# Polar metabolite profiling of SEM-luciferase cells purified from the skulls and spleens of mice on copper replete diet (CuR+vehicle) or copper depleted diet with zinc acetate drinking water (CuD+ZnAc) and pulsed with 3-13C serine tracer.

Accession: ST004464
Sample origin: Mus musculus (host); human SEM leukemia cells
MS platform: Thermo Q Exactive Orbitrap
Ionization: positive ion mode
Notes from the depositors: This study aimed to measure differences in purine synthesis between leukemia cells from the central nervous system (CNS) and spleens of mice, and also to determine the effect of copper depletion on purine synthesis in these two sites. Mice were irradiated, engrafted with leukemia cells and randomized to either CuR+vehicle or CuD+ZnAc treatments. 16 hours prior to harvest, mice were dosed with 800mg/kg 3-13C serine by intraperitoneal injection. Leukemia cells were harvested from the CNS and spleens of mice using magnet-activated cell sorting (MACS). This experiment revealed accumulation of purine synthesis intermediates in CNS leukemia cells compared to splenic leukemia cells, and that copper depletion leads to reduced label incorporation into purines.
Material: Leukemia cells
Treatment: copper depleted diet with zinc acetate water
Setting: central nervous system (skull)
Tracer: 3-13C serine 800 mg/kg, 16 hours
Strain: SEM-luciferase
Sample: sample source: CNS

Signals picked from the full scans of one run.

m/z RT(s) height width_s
505.381 109 7.8e5 19
442.256 109 7.1e5 13
424.340 109 6.6e5 22
892.950 109 6.5e5 23
719.508 109 4.4e5 10
137.082 109 4.3e5 11
556.408 109 3.8e5 22
295.179 109 3.7e5 7
81.505 109 3.7e5 14
866.503 109 3.5e5 13
678.473 109 3.4e5 9
541.083 109 3.4e5 11
824.620 109 3.4e5 17
572.403 109 3.0e5 8
81.504 109 3.0e5 9
466.146 109 2.9e5 8
778.506 109 2.7e5 8
85.076 111 1.3e6 5
745.560 111 1.2e6 31
796.552 111 7.7e5 24
440.332 111 7.6e5 24
844.623 111 6.0e5 40
321.228 111 6.0e5 28
328.991 111 4.5e5 9
528.377 111 4.5e5 17
420.247 111 4.3e5 9
828.521 111 3.4e5 10
364.325 111 2.7e5 8
470.039 112 1.3e6 9
804.520 112 1.2e6 49
457.277 112 1.1e6 114
291.243 112 8.1e5 28
396.310 112 8.0e5 23
818.607 112 7.2e5 59
731.573 112 6.5e5 19
366.281 112 6.2e5 32
775.608 112 5.0e5 37
502.010 112 4.8e5 22
335.265 112 4.6e5 17
326.994 112 4.6e5 20
312.314 112 4.0e5 30
846.636 112 3.8e5 14
498.070 112 3.8e5 6
415.188 112 3.5e5 9
408.346 112 3.5e5 11
453.342 112 3.4e5 9
382.276 112 3.1e5 13
165.113 112 2.9e5 24
470.267 113 1.2e6 17
171.137 113 1.1e6 37
704.492 113 1.1e6 30
308.268 113 1.0e6 25
691.397 113 8.9e5 15
675.509 113 7.8e5 18
380.172 113 5.8e5 8
742.541 113 5.6e5 21
384.276 113 5.3e5 5
462.940 113 5.0e5 21
343.171 113 4.5e5 9
300.205 113 4.5e5 7
352.143 113 4.5e5 8
294.216 113 4.1e5 6
795.540 113 2.9e5 18
484.919 114 8.0e5 25
463.338 114 7.6e5 23
426.247 114 6.8e5 23
386.212 114 6.3e5 29
754.538 114 6.2e5 52
863.602 114 5.0e5 33
322.245 114 4.9e5 25
478.354 114 4.2e5 14
797.556 114 3.9e5 20
725.524 114 3.7e5 8
466.300 115 6.4e5 25
755.508 115 5.6e5 60
781.430 115 5.5e5 22
546.320 115 4.7e5 24
811.636 115 4.4e5 16
370.716 115 4.0e5 15
427.336 115 3.8e5 11
821.593 115 3.8e5 16
487.268 115 3.7e5 6
443.247 116 1.0e6 22
534.314 116 9.5e5 18
578.340 116 9.2e5 18
558.165 116 8.8e5 28
445.262 116 6.8e5 18
776.549 116 5.1e5 19
672.374 116 5.1e5 17
467.272 116 4.1e5 7
322.281 116 3.9e5 18
423.252 118 1.1e6 18
774.604 118 1.0e6 34
490.292 118 1.0e6 20
562.310 118 8.6e5 23
824.453 118 7.9e5 16
446.270 118 7.9e5 23
399.726 118 7.0e5 20
496.274 118 6.8e5 17
350.310 118 5.1e5 28
518.785 118 4.8e5 16
606.836 118 4.7e5 17
666.393 118 3.9e5 9
350.289 118 3.7e5 31
392.234 118 3.6e5 15
348.706 119 1.0e6 22
584.322 119 9.4e5 16
482.294 119 8.4e5 24
428.347 119 7.8e5 24
87.623 119 6.8e5 23
380.318 119 6.0e5 33
794.535 119 5.6e5 45
650.863 119 4.3e5 8
868.482 119 4.0e5 15
426.334 120 1.3e6 18
784.459 120 1.2e6 18
355.203 120 9.5e5 20
352.289 120 9.4e5 26
548.329 120 8.6e5 17
628.348 120 8.1e5 17
266.068 120 6.6e5 15
622.367 120 6.5e5 17
523.325 120 6.5e5 16
813.648 120 6.0e5 26
332.135 120 5.0e5 18
474.262 120 5.0e5 16
716.489 120 4.7e5 28
254.205 120 4.7e5 11
828.485 120 4.4e5 16
397.357 120 3.7e5 52
680.409 120 3.3e5 8
305.235 120 3.3e5 17
588.324 121 1.1e6 22
336.296 121 9.2e5 26
636.383 121 7.3e5 17
592.355 121 6.9e5 17
465.256 121 6.2e5 22
126.102 121 6.0e5 17
676.377 121 5.8e5 20
743.507 121 5.7e5 37
540.797 121 5.3e5 17
355.997 121 5.0e5 13
258.199 121 4.5e5 23
460.243 121 3.6e5 17
632.351 122 1.1e6 17
360.164 122 1.0e6 25
335.208 122 8.3e5 16
401.741 122 8.2e5 17
518.286 122 7.9e5 23
368.701 122 5.8e5 16
247.221 122 5.2e5 18
272.214 122 4.6e5 20
294.216 122 3.6e5 10
137.082 122 2.8e5 8
377.715 123 7.3e5 21
785.462 123 4.0e5 15
353.308 123 3.6e5 9
328.991 123 3.4e5 8
346.690 123 3.4e5 11
510.358 123 3.0e5 9
540.296 124 8.3e5 17
628.850 124 5.1e5 15
452.251 124 5.0e5 10
812.511 124 3.7e5 7
354.268 124 3.3e5 14
227.161 124 3.3e5 15
109.101 124 3.1e5 21
610.357 126 1.1e6 17
163.075 126 1.0e6 21
371.307 126 8.8e5 18
348.048 126 7.0e5 11
180.174 126 6.1e5 22
720.404 126 5.1e5 11
340.195 126 4.7e5 20
236.043 126 4.0e5 8
633.354 126 3.6e5 8
242.207 126 3.3e5 7
163.147 126 3.1e5 16
286.191 126 3.1e5 8
384.276 126 2.9e5 6
230.170 127 1.2e6 16
266.165 127 1.2e6 18
398.304 127 1.0e6 21
309.215 127 9.8e5 23
198.184 127 9.7e5 22
211.167 127 8.2e5 44
250.172 127 5.7e5 21
368.260 127 5.5e5 17
295.200 127 5.5e5 22
315.110 127 5.3e5 29
250.057 127 5.3e5 9
455.222 127 5.0e5 15
670.206 127 4.8e5 10
326.695 127 4.8e5 16
288.218 127 4.8e5 9
89.842 127 4.2e5 17
304.288 127 4.1e5 67
192.137 127 4.0e5 25
328.096 127 3.8e5 61
400.283 127 3.7e5 59
